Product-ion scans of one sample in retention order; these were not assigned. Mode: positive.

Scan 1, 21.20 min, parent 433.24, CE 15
s (over 40%): 137.07,222.15,387.20,433.24
m (10 to 40%): 68.96,79.40,80.25,103.12,109.10,168.59,180.82,223.15,399.87,433.26

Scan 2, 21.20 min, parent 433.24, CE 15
s (over 40%): 86.10,103.13,222.15,388.18,388.19,433.10,433.23,433.24,433.25
m (10 to 40%): 137.07,165.09,182.13,194.91,422.76

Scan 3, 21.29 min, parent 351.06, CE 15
s (over 40%): 107.28,186.11,351.06
m (10 to 40%): 82.67,162.35,164.11,168.11,191.59,196.17,251.64,253.42,283.38,313.99,351.33

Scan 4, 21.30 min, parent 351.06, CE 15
s (over 40%): 351.06
m (10 to 40%): 86.10,126.12,129.95,168.10,219.19,260.68,283.69,306.14,307.67,310.21,336.33,351.07,351.34

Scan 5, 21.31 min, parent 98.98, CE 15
s (over 40%): 54.05,54.88,55.08,58.72,71.27,74.10,74.71,76.90,77.55,82.96,90.88,92.09,95.96,96.68

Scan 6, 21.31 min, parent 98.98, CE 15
s (over 40%): 53.22,58.69,73.75

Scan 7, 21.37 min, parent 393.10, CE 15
s (over 40%): 348.97,351.06,353.06
m (10 to 40%): 112.07,145.72,165.60,176.51,180.61,219.70,271.90,326.24,352.06,372.74,377.80

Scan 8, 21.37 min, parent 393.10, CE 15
s (over 40%): 351.06
m (10 to 40%): 62.65,91.66,112.08,169.10,190.54,240.65,270.71,330.25,336.23,339.36,344.20,350.20,363.83

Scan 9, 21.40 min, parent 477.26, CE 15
s (over 40%): 294.17,432.20,477.26
m (10 to 40%): 61.91,93.26,157.22,177.51,191.11,207.03,242.07,256.50,295.17,414.19,433.20

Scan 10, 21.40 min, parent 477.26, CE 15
s (over 40%): 432.21,477.26
m (10 to 40%): 181.12,207.03,263.96,281.05,294.17,379.20,386.20,414.19,433.20
w (up to 10%): 169.12,191.11,282.05

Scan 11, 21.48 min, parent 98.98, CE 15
s (over 40%): 51.82,57.00,62.73,64.16,67.34,69.11,70.89,74.78,75.49,81.57,84.83
m (10 to 40%): 60.70,68.44,78.08

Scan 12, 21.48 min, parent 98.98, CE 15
s (over 40%): 67.60,67.93,79.68,99.29
m (10 to 40%): 53.08,69.75,84.63,86.96,92.65,95.51

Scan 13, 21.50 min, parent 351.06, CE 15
s (over 40%): 265.02,306.14,351.06
m (10 to 40%): 87.79,105.03,107.86,113.08,140.07,244.53,248.98,249.80,292.98,295.34,351.19

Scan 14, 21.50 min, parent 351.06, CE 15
s (over 40%): 70.19,279.49,293.57,306.14,307.14,351.34
m (10 to 40%): 143.56,168.10,191.35,206.24,235.46,330.57,337.90,351.06

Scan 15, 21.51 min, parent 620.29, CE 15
s (over 40%): 69.03,155.07
m (10 to 40%): 73.51,134.90,138.40,155.08,173.64,311.98,381.11,394.08,499.25,550.01,603.27,620.30

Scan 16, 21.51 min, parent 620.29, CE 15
s (over 40%): 69.03
m (10 to 40%): 155.07,168.60,219.86,327.15,341.53,477.56,487.14,556.67,585.28,585.60,614.43,620.29,620.38

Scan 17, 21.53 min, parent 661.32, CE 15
s (over 40%): 71.87,71.95,140.97,274.77,290.44,307.71,345.63,357.89,398.57,423.72,469.75,487.90,636.10,640.74

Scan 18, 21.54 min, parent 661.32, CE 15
s (over 40%): 99.98,133.10,143.55,153.10,181.64,451.29,461.05,524.08,592.28,661.47
m (10 to 40%): 109.19,231.56,547.79,661.32

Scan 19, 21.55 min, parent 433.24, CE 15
s (over 40%): 433.24
m (10 to 40%): 137.10,165.09,181.20,182.13,222.15,222.15,328.05,362.76,371.36,387.20,388.18,388.19,389.17

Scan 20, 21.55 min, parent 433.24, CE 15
s (over 40%): 433.24
m (10 to 40%): 86.10,119.08,142.09,165.09,198.64,222.15,223.15,230.76,249.16,249.17,387.20,388.17,388.19

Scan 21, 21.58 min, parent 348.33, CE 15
s (over 40%): 256.26,348.33
m (10 to 40%): 91.06,112.99,177.02,177.58,278.29,280.07,348.06
w (up to 10%): 77.37,225.10,248.48,295.68,296.13

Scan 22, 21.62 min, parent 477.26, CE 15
s (over 40%): 477.26
m (10 to 40%): 63.40,66.25,69.04,70.01,91.33,113.36,159.05,179.47,207.03,248.17,281.06,432.21,475.39

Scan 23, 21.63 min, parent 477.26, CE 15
s (over 40%): 207.04,281.05,294.17,432.21,433.21,477.26
m (10 to 40%): 51.49,94.03,94.70,156.10,207.03,208.14,350.49,413.10

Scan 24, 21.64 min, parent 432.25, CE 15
s (over 40%): 165.09,182.14,387.20,388.18,432.25
m (10 to 40%): 80.87,100.41,104.63,137.07,164.11,175.52,182.13,222.15,385.86

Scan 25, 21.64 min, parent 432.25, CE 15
s (over 40%): 387.20,388.17,432.25
m (10 to 40%): 125.07,165.09,222.15,228.37,240.18,328.00,388.18,389.20,390.18,394.59,432.38

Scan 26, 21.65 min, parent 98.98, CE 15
s (over 40%): 56.95,61.37,63.70,68.67,72.26,95.58
m (10 to 40%): 52.83,54.80,58.99,66.19,69.53,80.65,87.09,92.87

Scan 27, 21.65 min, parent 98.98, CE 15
s (over 40%): 51.82,69.81,94.22
m (10 to 40%): 92.63

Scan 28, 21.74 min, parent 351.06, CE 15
s (over 40%): 51.43,56.07,93.70,98.78,109.62,142.50,164.14,191.49,235.05,334.24,336.33,337.04,348.08,351.34

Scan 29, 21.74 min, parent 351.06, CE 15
s (over 40%): 60.85,68.05,86.06,98.03,168.10,189.02,207.19,221.87,306.14,336.33,342.23,351.06,351.33
m (10 to 40%): 267.79

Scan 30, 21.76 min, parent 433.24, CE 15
s (over 40%): 91.71,222.15,222.16,388.18,426.23,433.23,433.24
m (10 to 40%): 123.24,160.69,165.09,182.13,273.55,387.19,388.18

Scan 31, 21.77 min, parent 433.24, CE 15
s (over 40%): 388.18,433.24
m (10 to 40%): 52.84,103.12,147.01,164.11,222.15,223.15,249.13,278.38,387.20,389.17,433.10,433.26

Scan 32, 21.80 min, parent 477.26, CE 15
s (over 40%): 432.20,477.26
m (10 to 40%): 80.36,207.03,207.89,209.03,259.15,267.00,281.05,309.18,371.72,414.20,433.26,457.99

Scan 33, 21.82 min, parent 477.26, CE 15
s (over 40%): 207.03,281.05,432.21,477.27
m (10 to 40%): 77.98,163.11,191.11,248.16,266.17,294.17,424.27,434.61,437.29,477.26

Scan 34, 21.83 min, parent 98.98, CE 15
s (over 40%): 51.46,53.97,54.00,54.24,56.74,61.60,67.52,76.55,77.43,79.96,80.23,81.81,84.08,90.87

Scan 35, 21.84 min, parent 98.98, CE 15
s (over 40%): 68.45,70.09,78.50

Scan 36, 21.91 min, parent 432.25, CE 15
s (over 40%): 222.15,294.22,387.19,432.25
m (10 to 40%): 66.49,71.19,93.56,97.30,129.71,212.43,222.50,248.78,383.43,393.61

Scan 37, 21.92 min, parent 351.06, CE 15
s (over 40%): 221.92,351.06,351.34
m (10 to 40%): 109.10,141.52,162.59,169.84,179.04,244.12,303.79,309.33,325.57,327.76,351.35

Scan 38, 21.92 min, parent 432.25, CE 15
s (over 40%): 165.09,183.10,249.16,387.19,388.18,389.18,432.25,432.27
m (10 to 40%): 137.07,194.15,222.15,230.20,368.69,389.20

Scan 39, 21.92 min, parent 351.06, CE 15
s (over 40%): 88.04,166.09,311.13,320.20,340.65,351.20
m (10 to 40%): 75.73,158.92,194.10,233.90,248.99,281.06,336.33,337.32

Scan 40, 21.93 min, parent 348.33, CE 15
s (over 40%): 348.32
m (10 to 40%): 91.05,306.14
w (up to 10%): 51.30,107.09,127.38,179.04,184.09,221.13,228.23,285.22,285.24,306.17,330.13

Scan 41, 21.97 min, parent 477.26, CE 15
s (over 40%): 281.05,432.21,477.26
m (10 to 40%): 121.10,163.11,202.12,207.03,207.04,271.31,294.17,355.07,386.20,414.19,417.60

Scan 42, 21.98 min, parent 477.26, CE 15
s (over 40%): 432.21,477.26
m (10 to 40%): 207.03,281.05,418.19,434.21
w (up to 10%): 164.11,224.07,248.17,249.17,294.17,326.88,371.59,470.32

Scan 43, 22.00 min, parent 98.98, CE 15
s (over 40%): 50.55,54.67,60.87,61.66,65.10,68.80,74.10,74.23,76.34,81.54,90.03,92.83,94.24,94.29

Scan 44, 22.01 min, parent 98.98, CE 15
s (over 40%): 50.49
m (10 to 40%): 64.99,85.21

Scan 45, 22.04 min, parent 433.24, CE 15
s (over 40%): 96.99,137.07,194.12,197.05,199.90,222.15,387.20,388.18,388.19,388.20,389.18,415.60,433.23,433.25

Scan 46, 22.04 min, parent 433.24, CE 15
s (over 40%): 109.04,222.15,317.19,342.91,387.19,387.20,388.18,389.18,433.23,433.25
m (10 to 40%): 92.96,270.26,300.45,433.26

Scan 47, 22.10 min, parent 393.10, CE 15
s (over 40%): 351.06
m (10 to 40%): 60.30,69.03,87.99,110.48,147.66,173.09,184.45,231.27,352.05,372.73,384.93,386.26,389.16

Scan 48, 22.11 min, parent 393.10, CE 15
s (over 40%): 236.65,351.06,352.06
m (10 to 40%): 168.12,175.61,222.14,230.63,267.00,296.46,352.05,353.06,358.92,386.26,392.78

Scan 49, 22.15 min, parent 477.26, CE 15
s (over 40%): 432.20,477.26
m (10 to 40%): 53.14,54.94,71.91,100.69,157.07,207.04,230.95,268.01,281.05,370.14,414.19,450.29

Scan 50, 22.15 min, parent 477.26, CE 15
s (over 40%): 432.21,477.26
m (10 to 40%): 109.16,135.12,162.12,207.03,225.04,268.00,274.11,281.06,414.19,429.95,432.19,477.27

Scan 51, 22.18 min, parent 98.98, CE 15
s (over 40%): 50.52,58.96,64.11,66.26,91.20
m (10 to 40%): 50.24,57.65,58.57,58.81,60.79,64.87,73.81,76.36,94.48

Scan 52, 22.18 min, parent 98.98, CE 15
s (over 40%): 55.55,84.68,96.53
m (10 to 40%): 51.46,74.99,81.84

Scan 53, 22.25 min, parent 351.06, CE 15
s (over 40%): 57.12,85.29,113.93,143.29,153.81,168.11,204.99,219.74,306.14,337.33,341.61,351.05,351.20,351.34

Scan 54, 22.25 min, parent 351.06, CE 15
s (over 40%): 351.06
m (10 to 40%): 98.07,140.11,217.76,250.97,262.15,270.08,277.82,307.13,308.18,317.84,336.33,336.35,351.06

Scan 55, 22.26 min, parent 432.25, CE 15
s (over 40%): 249.16,388.18,432.25,432.26
m (10 to 40%): 102.55,103.12,112.78,147.04,222.05,315.42,324.56,388.19,389.18,432.38

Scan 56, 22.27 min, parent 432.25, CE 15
s (over 40%): 165.09,387.20,388.18,432.25,432.26
m (10 to 40%): 148.10,182.13,222.15,267.17,326.97,388.20,389.17,407.69,432.21

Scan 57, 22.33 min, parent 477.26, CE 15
s (over 40%): 294.17,432.21,477.26
m (10 to 40%): 80.54,121.23,136.58,155.78,173.83,174.79,207.03,281.05,386.20,433.20,477.27

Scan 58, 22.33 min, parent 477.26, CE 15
s (over 40%): 294.17,432.21,477.26
m (10 to 40%): 79.06,207.03,219.10,277.16,281.05,386.20,386.21,410.14,433.20
w (up to 10%): 174.09,231.29

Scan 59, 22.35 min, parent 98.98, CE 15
s (over 40%): 52.36,53.15,53.88,58.45,59.11,59.36,60.05,68.07,68.37,71.02,72.79,75.11,76.51,95.32

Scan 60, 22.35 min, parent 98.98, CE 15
s (over 40%): 55.82,72.89,76.71,91.42,92.27,97.21

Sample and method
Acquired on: Waters SYNAPT G2-S
